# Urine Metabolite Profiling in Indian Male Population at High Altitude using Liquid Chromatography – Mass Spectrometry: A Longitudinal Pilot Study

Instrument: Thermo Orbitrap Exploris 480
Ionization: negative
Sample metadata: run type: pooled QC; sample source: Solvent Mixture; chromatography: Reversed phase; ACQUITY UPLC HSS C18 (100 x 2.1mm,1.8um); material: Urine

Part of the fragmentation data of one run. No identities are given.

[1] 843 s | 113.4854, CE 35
68.9955:100

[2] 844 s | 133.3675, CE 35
62.0093:37 115.9204:100

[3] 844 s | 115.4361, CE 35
68.9955:50 74.0246:65 89.0142:100 99.9254:48

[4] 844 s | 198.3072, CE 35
61.9882:3 74.0247:4 123.9017:3 153.8997:3 155.1072:3 160.8416:37 162.8385:100 163.8391:3

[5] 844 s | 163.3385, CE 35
118.9922:100 119.9072:12 120.0451:36 136.0401:14

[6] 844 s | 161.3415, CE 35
57.0344:70 59.0137:62 99.0448:100 101.0240:57 109.8997:31 117.9147:59 125.8730:48

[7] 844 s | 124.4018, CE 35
96.9597:100

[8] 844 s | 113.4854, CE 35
68.9955:100

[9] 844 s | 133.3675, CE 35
62.0094:33 100.9333:27 115.9204:100

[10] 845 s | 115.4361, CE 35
74.0245:64 89.0142:100 99.9256:42

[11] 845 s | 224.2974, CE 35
96.9598:100 98.9554:3 112.9853:4 123.9017:95 125.8994:86 127.0146:3 139.8967:4 149.8993:2 152.9282:6 154.0619:3 197.0673:10

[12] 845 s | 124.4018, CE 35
94.9804:6 96.9598:100

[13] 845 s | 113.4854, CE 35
68.9955:100 84.9904:7 85.0291:3

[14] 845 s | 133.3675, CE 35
132.8674:100

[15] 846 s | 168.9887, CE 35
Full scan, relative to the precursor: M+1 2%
41.9985:11 79.9571:19 82.0297:3 85.0292:2 97.0291:2 123.8761:3 124.8854:100 125.0604:3 125.8838:35 126.0921:3 126.8806:26 140.9247:4 162.9361:3 168.9889:71

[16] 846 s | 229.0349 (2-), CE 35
79.9570:78 81.9529:3 119.0499:3 149.0786:6 185.9986:6 189.0567:100 189.5583:27 190.0591:2 199.0063:9 226.3890:4 229.0350:29 271.0635:17 378.1130:11 379.1168:3

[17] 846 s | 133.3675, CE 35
132.8675:100 133.0504:1

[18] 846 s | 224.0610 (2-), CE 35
96.9597:72 197.0671:3 224.0609:100 226.3931:5 351.1622:36 352.1662:8

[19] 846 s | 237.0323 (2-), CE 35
79.9571:95 96.9598:25 157.0759:8 197.0541:100 197.5558:25 199.0062:5 226.3895:9 229.0169:8 237.0327:20 238.5781:5 287.0591:6 314.1518:6 379.1940:9 394.1080:11

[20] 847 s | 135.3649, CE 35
75.0085:100 90.9243:24

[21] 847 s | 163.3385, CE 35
59.0136:13 79.9570:23 118.9923:21 119.0499:100 120.0451:33 127.8698:14 136.0400:13

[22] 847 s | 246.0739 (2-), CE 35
79.9571:7 96.9597:100 98.9554:4 178.0503:2 226.3953:4 246.0741:90 395.1887:34 396.1914:8

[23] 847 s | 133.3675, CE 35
132.8675:100 133.0502:1

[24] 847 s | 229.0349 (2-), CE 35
79.9571:74 81.9529:3 149.0785:7 185.9986:7 189.0567:100 189.5585:23 190.0549:3 199.0063:9 226.3961:3 229.0350:31 271.0635:14 272.0666:3 378.1133:11 379.1163:3

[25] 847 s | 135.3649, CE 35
59.0137:12 75.0085:100 90.9243:19

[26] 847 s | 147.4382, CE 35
44.9981:9 55.0189:2 56.9433:3 58.9588:67 59.0137:10 85.0294:3 99.0086:2 100.9328:5 102.9333:15 102.9484:100 103.9487:2 118.9662:2 129.0190:3

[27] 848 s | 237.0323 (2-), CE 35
79.9571:83 96.9598:43 135.0448:5 157.0757:4 197.0541:100 197.5558:23 199.0065:4 226.3865:12 229.0167:6 237.0325:21 238.5784:11 287.0585:8 379.1937:17 394.1084:8

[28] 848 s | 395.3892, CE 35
79.9570:10 92.9197:2 96.9597:7 136.9094:8 149.0603:2 315.1591:100 316.1625:17

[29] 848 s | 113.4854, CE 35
68.9955:100 85.0292:4

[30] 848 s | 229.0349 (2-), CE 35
79.9571:74 81.9529:3 119.0500:3 149.0787:5 185.9986:5 189.0567:100 189.5584:23 190.0556:3 199.0066:8 226.3914:6 229.0350:30 271.0637:18 378.1134:9 379.1162:2

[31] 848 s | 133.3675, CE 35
87.0448:100

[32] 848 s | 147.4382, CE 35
55.0188:2 56.9431:3 57.0343:2 58.9587:50 59.0136:10 85.0291:4 99.0085:3 100.9328:5 102.9484:100 103.9487:2 129.0189:4

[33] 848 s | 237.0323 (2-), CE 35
79.9570:83 96.9597:70 135.0447:6 197.0542:100 197.5558:22 198.0515:6 199.0062:5 226.3964:6 229.0170:9 237.0324:22 238.5782:15 287.0584:9 379.1938:27 394.1080:9

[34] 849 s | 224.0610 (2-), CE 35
96.9597:70 98.9555:3 197.0676:2 224.0610:100 226.3890:5 351.1624:36 352.1659:8 353.1600:2

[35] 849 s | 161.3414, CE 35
125.8728:100

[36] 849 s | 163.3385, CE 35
119.0499:100 127.8694:56

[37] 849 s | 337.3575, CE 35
58.9588:3 102.9484:65 146.9382:100 190.9280:4

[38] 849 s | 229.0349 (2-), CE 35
79.9571:73 81.9528:4 119.0499:2 149.0785:5 185.9984:6 189.0567:100 189.5582:19 190.0579:3 199.0063:8 226.3930:6 229.0350:32 271.0639:17 272.0677:3 378.1133:11

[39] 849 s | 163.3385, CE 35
81.1107:54 119.0501:100 120.0451:66 127.8698:88 144.0955:53

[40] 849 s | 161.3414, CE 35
79.9573:64 106.9768:55 125.8725:100

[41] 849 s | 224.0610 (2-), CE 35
96.9597:64 98.9556:3 197.0671:2 224.0610:100 226.3916:4 351.1624:35 352.1656:6

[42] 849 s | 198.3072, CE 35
155.1073:3 160.8415:40 162.8385:100

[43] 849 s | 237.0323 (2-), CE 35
79.9570:64 96.9597:100 157.0759:6 185.9984:5 197.0541:91 197.5558:20 199.0063:5 226.3892:13 229.0165:5 237.0325:21 238.5781:18 287.0590:7 379.1939:41 394.1070:7

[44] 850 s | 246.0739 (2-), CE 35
79.9572:3 96.9597:88 98.9557:4 226.3834:4 226.3999:2 246.0741:100 247.5749:2 395.1887:29 396.1916:7

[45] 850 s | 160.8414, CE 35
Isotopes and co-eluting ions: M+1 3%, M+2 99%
57.0343:1 58.9985:1 59.0138:1 85.0291:1 125.8730:2 157.9868:1 160.8416:100

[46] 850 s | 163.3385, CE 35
54.0054:38 119.0498:100 127.8699:91

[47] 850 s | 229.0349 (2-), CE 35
79.9570:70 81.9529:3 149.0784:5 185.9986:7 189.0567:100 189.5583:21 190.0551:5 199.0063:9 226.3894:6 229.0348:31 271.0637:15 378.1128:11 379.1161:3

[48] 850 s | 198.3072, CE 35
155.1071:2 160.8415:36 162.8385:100

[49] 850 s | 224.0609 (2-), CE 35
96.9597:67 98.9555:2 181.1223:2 197.0670:2 224.0610:100 226.3890:6 351.1623:35 352.1652:8

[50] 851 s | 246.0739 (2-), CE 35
79.9571:2 96.9597:98 98.9555:5 226.3892:7 246.0741:100 395.1887:35 396.1924:7

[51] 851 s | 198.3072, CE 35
160.8416:36 162.8386:100

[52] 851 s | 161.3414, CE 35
59.0137:75 62.9066:31 64.0515:33 79.9571:38 85.0292:58 99.0447:74 125.8730:100 159.0628:42

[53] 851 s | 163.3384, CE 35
55.0408:31 72.0555:31 119.0498:100 120.0452:35 125.8727:33 127.8700:73 145.1638:28 158.9579:35

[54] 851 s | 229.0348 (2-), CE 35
79.9571:73 81.9529:3 149.0783:5 185.9986:8 189.0567:100 189.5584:26 190.0558:3 199.0065:7 226.3834:4 229.0350:32 271.0638:17 378.1130:9 379.1155:2

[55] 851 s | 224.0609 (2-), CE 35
96.9598:65 98.9556:3 181.1224:2 197.0674:2 224.0611:100 226.3835:4 351.1625:35 352.1663:7

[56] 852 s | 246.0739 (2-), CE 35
79.9572:2 96.9598:95 98.9555:4 226.3892:6 246.0741:100 247.5742:3 395.1888:32 396.1920:7

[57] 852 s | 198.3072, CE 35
160.8415:35 162.8385:100 163.8387:2

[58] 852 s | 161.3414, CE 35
57.0345:29 59.0137:100 73.0292:51 76.9192:28 85.8685:33 91.1206:30 97.1080:27 99.0448:58 101.0240:56 118.0857:26 125.8726:100 143.9325:28 153.8600:33

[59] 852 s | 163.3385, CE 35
90.9799:33 119.0499:74 120.0451:35 125.8727:43 127.8699:100

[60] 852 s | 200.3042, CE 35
162.8386:100 164.8356:89 165.8359:2

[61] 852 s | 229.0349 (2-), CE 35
79.9570:69 81.9529:2 149.0786:7 185.9985:7 189.0567:100 189.5583:23 190.0557:3 199.0062:8 226.3809:3 226.3971:3 229.0349:28 271.0637:16 272.0670:3 378.1134:9

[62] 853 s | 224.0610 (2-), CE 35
96.9597:67 98.9555:2 163.1125:1 181.1228:2 197.0670:3 224.0610:100 226.3892:5 351.1623:30 352.1662:7

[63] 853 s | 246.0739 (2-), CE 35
79.9570:2 96.9597:96 98.9557:5 226.3864:6 246.0741:100 395.1887:33 396.1920:7

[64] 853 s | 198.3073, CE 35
160.8416:41 162.8385:100

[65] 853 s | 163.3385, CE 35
55.0566:23 73.0779:25 118.9919:51 119.0500:80 120.0453:53 125.8729:49 127.8700:100 142.8452:26

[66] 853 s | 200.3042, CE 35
162.8385:100 163.8390:2 164.8356:87

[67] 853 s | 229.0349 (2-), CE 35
79.9571:72 81.9529:3 149.0786:4 185.9985:6 189.0567:100 189.5585:21 190.0593:4 199.0063:9 226.3924:5 229.0350:31 271.0636:17 272.0668:2 378.1132:10

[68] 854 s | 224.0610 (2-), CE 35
96.9597:61 98.9556:2 149.8992:2 154.0621:1 181.1230:1 197.0676:4 224.0610:100 226.3856:4 351.1624:32 352.1658:6

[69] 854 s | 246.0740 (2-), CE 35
96.9598:100 98.9556:3 226.3953:4 246.0741:99 395.1887:35 396.1922:7 397.1896:3

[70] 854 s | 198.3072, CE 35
160.8415:38 162.8385:100

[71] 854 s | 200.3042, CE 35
162.8386:100 164.8356:90

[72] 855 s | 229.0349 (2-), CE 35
79.9571:77 81.9528:4 149.0787:5 185.9986:6 189.0567:100 189.5583:25 190.0554:4 199.0064:9 226.3891:6 229.0351:26 271.0638:18 378.1127:10 379.1166:2

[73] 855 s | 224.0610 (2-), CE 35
59.0137:2 96.9598:69 98.9555:3 133.9046:2 154.0618:2 163.1124:2 181.1223:2 197.0674:4 224.0610:100 226.3889:5 351.1626:33 352.1659:7

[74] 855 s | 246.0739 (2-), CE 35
79.9571:3 96.9597:96 98.9554:3 226.3816:3 226.3983:2 246.0741:100 395.1884:31 396.1919:9

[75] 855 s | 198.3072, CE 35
160.8416:36 162.8386:100

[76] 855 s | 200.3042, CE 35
162.8386:100 164.8356:89

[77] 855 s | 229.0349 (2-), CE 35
79.9571:79 81.9529:3 149.0786:5 185.9986:8 189.0567:100 189.5584:20 190.0532:4 199.0061:8 226.3892:6 229.0350:27 271.0636:17 378.1128:10 379.1165:3

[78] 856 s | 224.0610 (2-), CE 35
96.9598:67 98.9557:4 133.9043:2 163.1123:2 181.1225:2 197.0672:4 224.0610:100 226.3803:2 226.3954:3 351.1625:36 352.1654:8 353.1588:1

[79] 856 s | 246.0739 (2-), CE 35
96.9597:90 98.9555:3 226.3815:3 226.3983:2 246.0741:100 395.1888:31 396.1919:7

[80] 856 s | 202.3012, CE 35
164.8356:100 165.8359:2 166.8326:36

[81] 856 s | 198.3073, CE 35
160.8415:39 162.8385:100 163.8392:2

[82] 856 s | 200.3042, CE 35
162.8386:100 164.8356:98

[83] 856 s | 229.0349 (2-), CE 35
79.9571:80 81.9527:3 149.0786:4 185.9986:7 189.0567:100 189.5583:23 190.0555:3 199.0063:8 226.3861:6 229.0351:29 271.0635:15 378.1133:10 379.1172:2

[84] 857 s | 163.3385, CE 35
59.0136:6 118.9924:6 119.0499:29 119.9073:100 120.0452:9 125.8729:15 127.8700:28 135.0605:4 136.0402:8 140.8946:4 143.1017:4 153.1786:4 159.1964:4

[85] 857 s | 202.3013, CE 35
164.8356:100 166.8326:31

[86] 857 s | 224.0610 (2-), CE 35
96.9597:63 98.9556:2 133.9045:2 149.8992:2 154.0617:1 163.1123:2 178.8334:2 181.1228:3 197.0673:5 224.0610:100 226.3859:5 351.1623:33 352.1656:6 353.1588:1

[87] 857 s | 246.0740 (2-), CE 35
79.9570:3 96.9597:100 98.9554:4 116.9282:2 226.3924:6 246.0741:99 395.1884:35 396.1912:8

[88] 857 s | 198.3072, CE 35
160.8416:35 162.8386:100 163.8390:2

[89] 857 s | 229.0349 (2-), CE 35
79.9571:76 81.9529:4 149.0785:8 185.9987:7 189.0567:100 189.5583:24 190.0557:3 199.0065:7 226.3817:3 226.3978:3 229.0350:31 271.0636:17 272.0671:3 378.1130:10

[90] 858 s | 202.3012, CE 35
164.8356:100 165.8362:3 166.8327:27

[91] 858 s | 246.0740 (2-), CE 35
96.9598:95 98.9556:4 226.3889:6 246.0741:100 395.1886:29 396.1914:8
